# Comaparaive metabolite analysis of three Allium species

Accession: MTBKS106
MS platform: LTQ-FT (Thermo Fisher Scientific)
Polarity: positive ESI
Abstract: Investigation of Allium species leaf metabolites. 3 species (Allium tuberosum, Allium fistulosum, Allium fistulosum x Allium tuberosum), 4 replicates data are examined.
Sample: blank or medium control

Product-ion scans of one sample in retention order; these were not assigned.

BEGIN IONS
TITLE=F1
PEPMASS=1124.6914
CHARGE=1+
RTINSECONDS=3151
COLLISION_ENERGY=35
994.5867 46
995.6046 67
1038.6180 48
1065.6147 535
1066.6243 999
1067.5786 71
1096.6501 45
1105.6268 116
1106.6238 251
END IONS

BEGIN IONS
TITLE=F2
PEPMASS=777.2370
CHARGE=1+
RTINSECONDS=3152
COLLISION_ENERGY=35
267.1083 295
280.9651 810
355.0903 203
370.9876 400
429.1695 205
430.2466 312
502.9407 490
548.4243 268
553.6752 218
629.4429 201
645.3985 260
702.4339 534
703.3578 315
716.5030 256
730.8566 410
740.4141 999
741.3948 991
744.6138 294
749.7162 238
758.4814 858
759.5540 703
760.3986 530
END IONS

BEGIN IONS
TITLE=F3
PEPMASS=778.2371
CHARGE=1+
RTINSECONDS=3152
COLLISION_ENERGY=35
269.2303 161
311.0288 164
430.0871 171
447.3762 170
526.0780 170
547.8315 230
553.9786 166
599.4306 233
658.2619 174
685.4783 156
705.4725 268
731.4763 424
733.3979 223
741.8005 453
742.7015 777
745.7770 221
747.8234 152
750.1813 323
759.4865 998
760.4929 999
761.5609 200
762.3082 154
END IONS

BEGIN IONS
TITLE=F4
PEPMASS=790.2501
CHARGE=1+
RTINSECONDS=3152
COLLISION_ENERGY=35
249.1025 124
251.1062 122
265.1238 108
266.9877 255
281.0947 999
296.9938 115
325.0826 170
326.9982 55
341.0864 383
355.1793 450
358.8029 36
370.9710 548
415.0844 84
428.9965 503
445.0009 399
502.9526 452
518.7059 102
740.6967 138
END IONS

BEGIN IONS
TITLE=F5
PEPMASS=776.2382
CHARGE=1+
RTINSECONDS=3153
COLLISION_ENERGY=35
249.0113 103
251.1104 53
265.0447 96
267.0503 128
281.0777 640
296.9841 80
325.0552 58
341.0577 151
355.0626 248
371.0193 422
428.9543 413
444.9251 190
502.3522 71
503.0401 573
518.6703 120
690.2444 36
729.1063 44
739.2850 102
740.4698 999
747.3794 39
757.6418 108
759.1287 78
END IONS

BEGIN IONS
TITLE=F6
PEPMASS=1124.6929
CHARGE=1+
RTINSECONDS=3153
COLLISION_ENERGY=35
994.5760 61
995.6250 68
1038.6051 38
1065.5997 673
1066.6355 999
1067.6155 59
1095.7465 31
1096.7002 31
1105.6292 161
1106.6241 239
END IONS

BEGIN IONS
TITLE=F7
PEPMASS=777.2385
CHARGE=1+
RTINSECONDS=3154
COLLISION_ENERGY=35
267.0862 289
281.1764 678
282.1868 352
341.0300 252
370.9067 345
429.0767 241
429.9655 342
444.7290 356
502.7108 380
504.3047 239
554.9986 245
702.4413 554
703.1215 242
730.4153 470
732.7956 218
739.2529 234
740.2586 472
740.8800 571
741.6370 911
744.9474 263
758.4254 832
759.3893 999
END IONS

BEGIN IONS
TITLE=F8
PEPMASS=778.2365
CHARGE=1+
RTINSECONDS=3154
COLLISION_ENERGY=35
361.1769 271
371.1336 453
481.8983 347
502.3349 292
505.0126 519
522.5985 285
538.9172 286
553.5440 489
554.2289 464
563.4336 306
629.4299 296
681.3928 331
691.6609 492
719.5547 286
731.6133 681
735.7267 599
736.4919 276
742.6926 826
746.5427 323
759.0153 415
759.7866 999
760.5473 833
END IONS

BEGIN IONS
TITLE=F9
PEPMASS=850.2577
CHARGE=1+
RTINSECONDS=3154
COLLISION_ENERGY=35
249.1013 67
250.9779 45
267.1136 175
281.1404 374
298.8420 42
325.0695 60
327.0185 58
341.0485 269
355.0248 999
371.0224 246
429.1603 284
444.8401 206
502.9024 260
518.8599 68
547.8935 48
553.6823 166
578.8735 56
812.5350 43
813.5960 132
814.5378 780
830.5733 413
831.5594 260
END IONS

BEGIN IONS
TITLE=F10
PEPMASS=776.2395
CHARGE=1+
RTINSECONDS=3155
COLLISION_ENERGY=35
223.1504 52
249.0517 112
251.1711 64
265.0753 93
267.0628 233
281.0612 923
296.8208 127
324.9342 74
341.1089 170
355.1691 340
370.9477 423
428.9736 586
444.4864 167
445.1390 355
502.8664 747
518.7966 133
729.3748 69
739.8870 266
740.6490 999
757.5627 144
758.5701 57
759.3805 80
END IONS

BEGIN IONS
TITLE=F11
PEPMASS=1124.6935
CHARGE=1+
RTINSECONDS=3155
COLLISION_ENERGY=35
994.6198 50
995.6416 69
1038.6630 39
1065.6205 574
1066.6274 999
1067.5854 47
1096.6794 37
1105.6157 121
1106.6426 260
END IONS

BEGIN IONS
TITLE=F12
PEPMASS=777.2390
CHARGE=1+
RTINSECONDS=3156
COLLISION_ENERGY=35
281.0659 797
282.1772 823
341.1253 315
355.0568 186
356.0226 236
371.0984 331
428.8378 273
430.0404 353
445.7742 281
478.7491 209
502.7812 238
504.0459 603
553.0649 233
683.6464 175
702.6797 220
739.8163 355
741.0363 634
741.6635 597
749.8113 177
758.7100 999
759.6096 470
760.5916 176
END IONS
